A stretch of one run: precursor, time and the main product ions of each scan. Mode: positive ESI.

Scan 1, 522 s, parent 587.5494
90.9447 36
104.9644 41
132.9606 19
172.9596 50
177.0330 24
519.2590 418
520.2620 189
521.2729 33
585.5328 221
587.5485 999

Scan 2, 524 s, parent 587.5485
104.9649 41
172.9581 30
196.9757 21
282.2679 22
283.2688 24
519.2587 383
520.2597 134
521.2685 25
585.5308 270
587.5471 999

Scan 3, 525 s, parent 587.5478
90.9471 28
104.9629 23
158.9407 20
172.9586 42
186.9742 23
519.2574 443
520.2597 120
521.2689 35
585.5317 306
587.5469 999

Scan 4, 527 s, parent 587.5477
172.9574 31
181.0623 26
196.9725 20
240.9531 21
437.1831 33
519.2578 449
520.2612 198
585.4399 41
585.5314 245
587.5465 999

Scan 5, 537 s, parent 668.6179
172.9586 38
226.9362 31
283.2507 895
284.2540 204
309.2673 51
311.2841 999
312.2864 282
519.2566 112
665.4645 32
668.6197 168

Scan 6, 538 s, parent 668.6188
172.9586 36
226.9337 40
240.9520 41
283.2498 969
284.2529 141
309.2642 51
311.2835 999
312.2856 224
519.2615 106
668.6231 190

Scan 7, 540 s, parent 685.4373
685.4372 999

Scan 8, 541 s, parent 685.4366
685.4365 999

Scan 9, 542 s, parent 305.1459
90.9457 164
104.9639 178
305.1457 999

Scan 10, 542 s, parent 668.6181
158.9405 58
172.9609 41
226.9330 40
283.2511 999
284.2542 191
311.2831 807
312.2865 177
519.2541 121
520.2592 45
668.6180 233

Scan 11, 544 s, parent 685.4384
172.9589 6
685.4377 999

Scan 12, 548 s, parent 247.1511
83.0283 22
107.0324 120
124.0606 999
125.0642 74
148.0628 266
165.0891 45

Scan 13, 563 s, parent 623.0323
331.9431 130
393.9626 276
413.9684 185
415.9655 146
455.9826 197
475.9882 245
477.9836 390
540.0034 999
558.0148 326
623.0317 789

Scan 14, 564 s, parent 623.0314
331.9442 172
393.9631 261
413.9723 175
415.9662 135
455.9823 231
475.9896 255
477.9854 415
540.0042 999
558.0143 304
623.0316 766

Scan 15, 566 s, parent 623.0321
331.9433 153
393.9630 227
413.9709 169
415.9656 153
455.9820 222
475.9885 234
477.9850 375
540.0038 999
558.0140 335
623.0323 788

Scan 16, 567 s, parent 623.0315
331.9436 142
393.9636 235
413.9696 152
415.9668 144
455.9820 219
475.9887 229
477.9848 383
540.0035 999
558.0146 334
623.0311 791

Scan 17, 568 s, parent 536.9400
70.0321 232
84.0499 274
120.0537 264
129.0769 435
136.0503 198
169.1129 367
226.1382 286
263.1257 999
264.1284 186
326.1580 169

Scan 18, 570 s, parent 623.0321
331.9429 110
393.9639 204
413.9701 138
415.9665 111
455.9825 169
475.9890 211
477.9853 348
540.0038 999
558.0140 323
623.0316 804

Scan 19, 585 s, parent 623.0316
331.9438 156
393.9630 267
413.9707 179
415.9658 158
455.9823 221
475.9890 256
477.9852 395
540.0037 999
558.0144 343
623.0308 746

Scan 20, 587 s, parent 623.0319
331.9438 151
393.9637 254
413.9703 161
415.9659 138
455.9825 215
475.9892 255
477.9849 390
540.0034 999
558.0150 342
623.0311 799

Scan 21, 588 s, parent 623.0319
331.9438 137
393.9636 249
413.9708 161
415.9662 140
455.9821 216
475.9895 244
477.9855 404
540.0034 999
558.0152 323
623.0311 798

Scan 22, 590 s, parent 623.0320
331.9435 132
393.9636 247
413.9701 172
415.9661 144
455.9825 203
475.9893 232
477.9850 383
540.0038 999
558.0152 333
623.0314 768

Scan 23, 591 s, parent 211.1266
70.0325 495
98.0310 507
114.0653 305
134.9978 163
138.1034 716
153.0447 152
154.0505 999
155.1325 163
183.1291 227
211.1266 663

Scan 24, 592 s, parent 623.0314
331.9434 130
393.9630 261
413.9698 180
415.9663 142
455.9826 207
475.9890 223
477.9844 368
540.0037 999
558.0137 351
623.0306 773

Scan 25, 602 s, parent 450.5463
98.9438 88
130.9763 999
148.9874 632
166.9546 95
166.9991 172
187.0073 554
188.0144 92
205.0196 747
223.0305 355
244.9366 97

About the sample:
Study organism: Skin microbe isolates
Instrument: impact HD
Medium: TSB
Extract: SPE HLB, 100% MeOH elution
Setting: human skin isolate
Material: culture extract of skin isolate
Title: Human Skin Microbiome Isolates
